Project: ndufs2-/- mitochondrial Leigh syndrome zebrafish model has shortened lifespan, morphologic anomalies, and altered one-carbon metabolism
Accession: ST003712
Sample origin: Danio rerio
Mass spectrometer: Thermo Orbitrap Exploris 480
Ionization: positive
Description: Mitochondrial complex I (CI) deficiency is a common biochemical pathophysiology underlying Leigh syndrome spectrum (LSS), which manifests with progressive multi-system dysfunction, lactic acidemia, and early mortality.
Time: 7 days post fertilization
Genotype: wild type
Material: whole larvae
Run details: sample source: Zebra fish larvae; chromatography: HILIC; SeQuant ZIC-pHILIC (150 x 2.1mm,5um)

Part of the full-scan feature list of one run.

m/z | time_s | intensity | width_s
170.129 | 364 | 2.8e6 | 13
303.107 | 364 | 2.6e6 | 10
153.054 | 364 | 1.9e6 | 9
190.013 | 365 | 9.6e6 | 11
275.161 | 365 | 5.1e6 | 9
205.098 | 365 | 4.5e6 | 13
188.071 | 365 | 4.1e6 | 13
210.110 | 365 | 2.1e6 | 16
133.032 | 366 | 1.7e6 | 9
148.097 | 368 | 3.6e6 | 10
204.135 | 371 | 1.0e8 | 11
205.138 | 371 | 9.0e6 | 13
104.071 | 371 | 3.8e6 | 10
165.051 | 371 | 3.4e6 | 19
183.062 | 371 | 3.0e6 | 16
181.029 | 371 | 2.0e6 | 30
238.094 | 372 | 2.8e6 | 11
176.129 | 372 | 1.9e6 | 10
156.077 | 372 | 1.7e6 | 4
198.088 | 374 | 2.8e8 | 4
170.129 | 374 | 3.6e6 | 21
199.085 | 374 | 3.2e6 | 4
122.081 | 374 | 1.9e6 | 37
110.071 | 375 | 5.8e6 | 4
152.082 | 375 | 3.7e6 | 4
242.052 | 375 | 3.0e6 | 27
258.026 | 376 | 2.8e6 | 11
477.088 | 376 | 1.8e6 | 24
198.088 | 378 | 9.6e8 | 7
199.091 | 378 | 8.8e7 | 6
220.070 | 378 | 3.7e7 | 7
236.044 | 378 | 2.9e7 | 7
110.071 | 378 | 1.0e7 | 6
256.141 | 378 | 7.3e6 | 18
152.082 | 378 | 5.9e6 | 17
180.077 | 378 | 5.6e6 | 7
240.110 | 378 | 2.8e6 | 7
155.082 | 379 | 2.9e6 | 6
417.138 | 379 | 2.5e6 | 16
439.119 | 379 | 2.4e6 | 16
116.071 | 379 | 2.0e6 | 4
262.092 | 379 | 1.5e6 | 11
205.101 | 382 | 4.7e6 | 11
155.082 | 382 | 4.7e6 | 7
278.065 | 382 | 1.7e6 | 14
176.128 | 384 | 2.7e6 | 7
116.071 | 385 | 2.6e7 | 6
116.071 | 386 | 3.9e7 | 6
220.070 | 386 | 3.1e7 | 14
236.044 | 386 | 2.4e7 | 14
219.134 | 386 | 1.8e7 | 10
114.066 | 386 | 3.6e6 | 11
258.026 | 386 | 2.7e6 | 7
122.081 | 386 | 2.2e6 | 11
461.114 | 386 | 2.0e6 | 24
198.088 | 388 | 6.5e8 | 14
199.091 | 388 | 5.8e7 | 6
110.071 | 388 | 6.7e6 | 11
417.150 | 388 | 3.3e6 | 20
439.132 | 388 | 1.6e6 | 23
215.139 | 389 | 8.7e6 | 9
116.071 | 391 | 3.0e7 | 4
170.093 | 391 | 4.2e6 | 10
212.096 | 391 | 2.4e6 | 47
146.118 | 392 | 3.5e7 | 6
241.155 | 392 | 1.3e7 | 9
203.139 | 393 | 1.5e7 | 7
303.156 | 393 | 9.3e6 | 7
87.044 | 393 | 3.2e6 | 6
259.129 | 393 | 2.0e6 | 10
190.144 | 395 | 8.1e6 | 4
229.155 | 395 | 3.4e6 | 6
198.088 | 396 | 1.2e8 | 7
118.086 | 396 | 7.3e6 | 10
114.066 | 396 | 3.0e6 | 21
171.150 | 396 | 1.6e6 | 33
190.144 | 398 | 1.6e7 | 4
231.171 | 398 | 2.0e6 | 7
116.107 | 398 | 1.7e6 | 4
229.155 | 399 | 7.3e6 | 9
134.118 | 399 | 4.2e6 | 7
170.129 | 401 | 2.1e6 | 6
181.029 | 401 | 1.9e6 | 7
162.113 | 402 | 1.5e8 | 6
190.144 | 402 | 2.1e7 | 10
146.082 | 402 | 1.9e6 | 10
162.113 | 405 | 2.7e8 | 7
146.118 | 405 | 2.9e7 | 6
165.051 | 406 | 4.4e6 | 17
183.062 | 406 | 3.3e6 | 20
162.113 | 408 | 2.6e8 | 7
181.029 | 408 | 2.3e6 | 9
122.081 | 408 | 2.0e6 | 22
160.134 | 409 | 4.0e7 | 9
163.116 | 409 | 1.9e7 | 6
182.082 | 409 | 8.5e6 | 7
146.118 | 411 | 7.9e7 | 6
160.134 | 411 | 3.9e7 | 7
147.121 | 411 | 6.5e6 | 9
160.134 | 412 | 3.5e7 | 4
216.081 | 416 | 2.0e6 | 6
216.081 | 419 | 3.3e6 | 7
114.066 | 421 | 2.6e6 | 14
170.093 | 421 | 2.2e6 | 10
162.113 | 422 | 2.5e7 | 4
289.140 | 422 | 1.3e7 | 4
104.071 | 422 | 2.9e6 | 17
254.089 | 422 | 2.5e6 | 4
192.123 | 422 | 2.3e6 | 14
236.078 | 422 | 1.8e6 | 4
276.145 | 424 | 2.6e7 | 6
292.045 | 425 | 3.8e6 | 6
239.151 | 425 | 3.0e6 | 10
289.140 | 426 | 4.6e7 | 6
162.113 | 426 | 1.8e7 | 9
114.066 | 426 | 2.8e6 | 11
198.088 | 426 | 2.6e6 | 9
122.081 | 426 | 2.2e6 | 16
90.055 | 428 | 4.2e6 | 9
277.148 | 428 | 3.9e6 | 6
254.089 | 429 | 2.5e7 | 10
236.078 | 429 | 1.6e7 | 10
276.071 | 429 | 1.2e7 | 11
118.087 | 429 | 4.5e6 | 17
210.063 | 429 | 2.9e6 | 9
194.068 | 429 | 2.7e6 | 13
292.045 | 431 | 9.8e6 | 9
122.081 | 432 | 4.1e6 | 9
104.107 | 432 | 1.7e6 | 7
132.077 | 434 | 5.8e6 | 4
340.199 | 434 | 1.7e6 | 11
245.114 | 435 | 5.4e7 | 4
122.081 | 436 | 1.1e7 | 6
132.077 | 439 | 3.2e8 | 4
245.114 | 439 | 1.9e8 | 10
104.107 | 439 | 7.2e6 | 7
132.077 | 441 | 5.2e8 | 7
104.071 | 441 | 4.7e6 | 6
122.081 | 442 | 1.4e8 | 4
122.081 | 445 | 3.0e8 | 9
133.080 | 445 | 4.3e7 | 6
170.033 | 445 | 2.9e6 | 17
132.077 | 446 | 1.1e9 | 9
122.081 | 446 | 3.5e8 | 9
263.147 | 446 | 1.1e8 | 10
156.077 | 446 | 1.4e7 | 4
525.286 | 446 | 9.1e6 | 9
154.059 | 446 | 4.9e6 | 16
122.081 | 448 | 4.5e8 | 9
133.080 | 448 | 5.1e7 | 7
258.111 | 448 | 5.0e7 | 10
90.055 | 448 | 1.6e7 | 9
104.071 | 448 | 1.5e7 | 9
133.074 | 448 | 1.3e7 | 11
190.130 | 448 | 5.8e6 | 13
120.066 | 448 | 4.1e6 | 4
389.180 | 448 | 2.8e6 | 10
264.144 | 448 | 2.2e6 | 11
132.077 | 449 | 9.5e8 | 7
122.081 | 449 | 4.5e8 | 6
104.107 | 449 | 2.8e7 | 7
114.066 | 449 | 1.5e7 | 11
132.077 | 452 | 5.0e8 | 7
114.066 | 452 | 1.4e7 | 20
120.066 | 452 | 9.6e6 | 7
122.082 | 452 | 8.1e6 | 7
122.083 | 452 | 2.7e6 | 7
132.077 | 454 | 4.3e8 | 7
110.071 | 454 | 8.6e6 | 7
178.059 | 454 | 2.0e6 | 7
157.074 | 454 | 1.7e6 | 10
122.081 | 455 | 2.3e8 | 7
156.077 | 455 | 1.6e8 | 7
104.107 | 455 | 5.2e7 | 6
110.027 | 455 | 5.5e6 | 4
180.052 | 455 | 3.4e6 | 11
205.071 | 455 | 3.2e6 | 11
126.022 | 456 | 9.3e7 | 6
176.092 | 456 | 2.4e6 | 7
104.107 | 458 | 9.7e7 | 7
146.093 | 458 | 9.2e6 | 10
147.077 | 458 | 4.9e6 | 4
290.135 | 458 | 2.0e6 | 11
274.093 | 458 | 1.8e6 | 9
132.077 | 459 | 1.6e8 | 10
104.107 | 459 | 7.9e7 | 6
110.027 | 459 | 1.5e7 | 7
130.050 | 459 | 4.9e6 | 4
501.067 | 459 | 4.8e6 | 7
143.049 | 459 | 3.2e6 | 10
376.052 | 459 | 2.7e6 | 7
310.114 | 459 | 1.6e6 | 10
127.022 | 459 | 1.6e6 | 7
148.004 | 459 | 1.6e6 | 10
126.022 | 461 | 2.0e8 | 9
251.037 | 461 | 3.1e7 | 7
127.026 | 461 | 4.1e6 | 10
148.134 | 461 | 4.0e6 | 10
626.082 | 461 | 3.7e6 | 7
751.097 | 461 | 1.8e6 | 6
